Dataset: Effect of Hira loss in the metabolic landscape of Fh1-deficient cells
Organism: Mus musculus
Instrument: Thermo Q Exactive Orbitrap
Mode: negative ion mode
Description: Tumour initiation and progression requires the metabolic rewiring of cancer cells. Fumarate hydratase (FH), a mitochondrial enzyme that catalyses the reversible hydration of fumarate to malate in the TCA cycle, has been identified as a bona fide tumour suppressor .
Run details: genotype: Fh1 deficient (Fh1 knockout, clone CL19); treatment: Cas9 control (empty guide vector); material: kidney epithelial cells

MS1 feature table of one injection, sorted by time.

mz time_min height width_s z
298.030 2.88 4.6e5 10 -
322.078 2.88 3.8e5 10 -
88.040 2.88 3.0e5 10 -
146.083 2.88 1.7e5 10 -
125.900 2.88 1.7e5 12 -
429.192 2.88 1.6e5 9 -
127.026 2.88 8.2e4 21 -
179.035 2.90 8.6e5 8 1
392.070 2.90 7.9e5 12 1
111.020 2.90 5.5e5 7 -
300.028 2.90 4.4e5 12 -
107.050 2.90 2.4e5 10 -
318.029 2.90 1.4e5 8 -
445.202 2.90 1.4e5 9 -
358.119 2.90 1.3e5 9 -
254.081 2.90 1.1e5 9 -
356.103 2.90 9.3e4 10 -
219.102 2.90 8.3e4 10 -
244.100 2.90 7.7e4 7 -
244.131 2.90 7.5e4 20 -
470.047 2.90 7.4e4 12 -
154.037 2.92 4.5e5 41 -
400.055 2.92 2.0e5 10 -
132.013 2.92 1.8e5 8 -
457.220 2.92 1.3e5 10 -
321.082 2.92 1.1e5 10 -
402.194 2.92 7.2e4 9 -
173.093 2.94 7.0e4 9 -
277.018 2.96 2.0e5 6 -
130.051 2.98 6.9e5 10 1
155.002 2.98 1.5e5 14 -
204.088 2.98 7.3e4 10 -
185.013 2.98 7.0e4 7 -
421.169 2.98 6.7e4 6 -
144.030 3.00 2.6e5 9 -
134.047 3.00 9.9e4 26 -
180.042 3.01 2.0e5 8 -
167.054 3.01 1.1e5 17 -
249.063 3.01 8.4e4 6 -
180.034 3.03 9.7e4 15 -
112.972 3.03 8.3e4 5 -
203.104 3.05 1.6e5 14 -
146.046 3.07 8.1e5 6 1
196.073 3.07 2.1e5 9 -
144.067 3.07 1.9e5 13 -
106.041 3.07 1.3e5 9 -
154.948 3.07 1.3e5 43 -
166.047 3.07 8.2e4 20 -
184.109 3.07 8.2e4 16 -
227.961 3.07 7.0e4 27 -
206.047 3.09 2.4e5 72 -
80.917 3.09 2.2e5 50 -
79.956 3.11 1.2e5 7 -
148.008 3.11 9.9e4 8 -
364.038 3.13 1.6e5 10 -
339.984 3.13 9.9e4 8 -
288.090 3.13 9.2e4 8 -
219.186 3.13 8.2e4 16 -
327.063 3.15 7.2e4 8 -
83.025 3.17 1.5e5 7 -
128.030 3.17 1.3e5 26 -
79.957 3.17 7.9e4 14 -
128.030 3.19 1.9e5 17 -
190.037 3.19 9.7e4 12 -
125.900 3.21 1.4e5 15 -
201.041 3.21 8.7e4 45 -
195.906 3.21 7.2e4 44 -
379.979 3.23 2.0e5 48 -
216.088 3.23 1.8e5 16 -
116.035 3.23 1.7e5 13 -
128.040 3.23 1.7e5 24 -
194.046 3.23 1.1e5 9 -
382.207 3.23 7.1e4 8 -
208.098 3.23 6.6e4 24 -
112.052 3.25 8.7e5 5 -
82.954 3.25 8.1e5 7 -
199.073 3.25 1.3e5 7 -
256.920 3.25 1.2e5 7 -
178.844 3.25 7.2e4 10 -
171.020 3.25 6.8e4 40 -
268.740 3.27 4.2e5 52 -
84.951 3.27 2.8e5 7 -
196.029 3.27 2.4e5 9 -
222.765 3.27 7.8e4 49 -
166.041 3.27 7.5e4 76 -
80.965 3.29 3.1e5 49 -
266.741 3.31 4.4e5 58 -
270.739 3.31 1.5e5 53 -
279.069 3.31 8.4e4 8 -
149.061 3.32 7.2e4 7 -
303.998 3.34 1.9e5 24 -
89.032 3.34 9.2e4 8 -
89.014 3.34 8.1e4 10 -
187.033 3.36 2.4e5 10 -
89.047 3.36 1.5e5 9 -
114.024 3.36 1.2e5 6 -
221.151 3.36 1.1e5 31 -
224.763 3.36 8.5e4 15 -
264.743 3.38 1.9e5 53 -
257.078 3.38 1.3e5 23 -
322.042 3.38 1.0e5 14 -
348.954 3.40 2.5e5 9 -
303.001 3.40 2.5e5 45 -
271.976 3.40 1.4e5 13 -
272.973 3.40 1.3e5 12 -
192.002 3.40 1.2e5 10 -
336.899 3.40 9.9e4 14 -
87.009 3.42 5.6e5 30 -
115.021 3.42 5.4e5 12 -
192.998 3.42 4.4e5 13 -
269.980 3.42 4.3e5 8 -
287.990 3.42 3.6e5 10 -
211.009 3.42 2.1e5 12 -
133.032 3.42 1.7e5 9 -
170.102 3.42 1.6e5 22 -
217.053 3.42 1.3e5 13 -
479.222 3.42 1.3e5 6 -
148.041 3.42 1.2e5 139 -
164.063 3.42 1.2e5 9 -
290.984 3.42 8.6e4 12 -
89.022 3.44 5.9e5 15 -
252.885 3.44 2.4e5 35 -
289.987 3.44 1.8e5 12 -
235.073 3.44 1.7e5 14 -
223.134 3.44 9.6e4 35 -
110.976 3.44 8.3e4 12 -
358.078 3.44 7.9e4 7 -
366.964 3.46 2.6e5 12 1
375.160 3.46 2.6e5 9 -
222.045 3.46 2.4e5 9 -
461.161 3.46 2.0e5 21 -
187.073 3.46 1.9e5 42 -
79.956 3.46 9.4e4 28 -
260.060 3.46 8.2e4 8 -
260.130 3.46 8.2e4 15 -
147.045 3.48 9.2e5 8 1
194.906 3.48 4.1e5 49 -
154.037 3.48 3.6e5 21 -
351.134 3.48 3.1e5 7 -
224.791 3.48 2.3e5 30 -
220.793 3.48 2.1e5 39 -
296.115 3.48 1.9e5 12 -
315.097 3.48 1.9e5 14 -
165.069 3.48 1.8e5 8 -
419.012 3.48 1.5e5 8 -
176.844 3.48 1.4e5 12 -
232.925 3.48 1.2e5 45 -
89.015 3.48 1.1e5 7 -
125.900 3.48 1.1e5 8 -
115.921 3.48 1.1e5 10 -
280.080 3.48 1.0e5 6 -
208.935 3.48 1.0e5 14 -
178.844 3.48 9.6e4 13 -
329.125 3.48 9.5e4 9 -
255.088 3.48 8.9e4 15 -
266.152 3.48 8.9e4 6 -
546.284 3.48 8.8e4 6 -
241.109 3.48 8.2e4 9 -
344.151 3.48 7.3e4 15 -
222.792 3.50 3.2e5 34 -
233.084 3.50 2.8e5 7 -
192.067 3.50 1.3e5 7 -
312.973 3.50 1.1e5 21 -
243.063 3.50 1.1e5 10 -
245.067 3.50 1.1e5 8 -
141.003 3.50 1.1e5 20 -
272.884 3.50 1.1e5 19 -
167.054 3.50 1.1e5 25 -
189.058 3.50 1.1e5 8 -
173.093 3.50 1.0e5 9 -
317.140 3.50 9.5e4 14 -
416.015 3.50 9.3e4 6 -
204.065 3.50 7.8e4 10 -
317.125 3.50 7.5e4 9 -
312.146 3.50 7.4e4 21 -
180.841 3.50 7.2e4 12 -
449.179 3.50 7.2e4 7 -
299.114 3.50 7.1e4 6 -
273.077 3.50 7.0e4 25 -
154.051 3.50 6.6e4 37 -
136.992 3.52 7.0e5 70 -
372.106 3.52 3.0e5 10 -
343.064 3.52 2.5e5 21 -
342.136 3.52 2.2e5 13 -
229.083 3.52 2.1e5 9 -
408.142 3.52 1.5e5 7 -
103.040 3.52 1.2e5 17 -
325.157 3.52 1.2e5 20 -
353.116 3.52 1.1e5 8 -
230.115 3.52 1.0e5 10 -
204.088 3.52 9.8e4 10 -
411.091 3.52 9.6e4 49 -
445.203 3.52 9.5e4 10 -
418.188 3.52 8.6e4 9 -
322.989 3.52 7.8e4 6 -
324.987 3.52 7.6e4 9 -
185.065 3.52 6.7e4 12 -
306.059 3.54 2.8e5 9 -
239.040 3.56 2.5e5 9 -
78.919 3.56 2.3e5 67 -
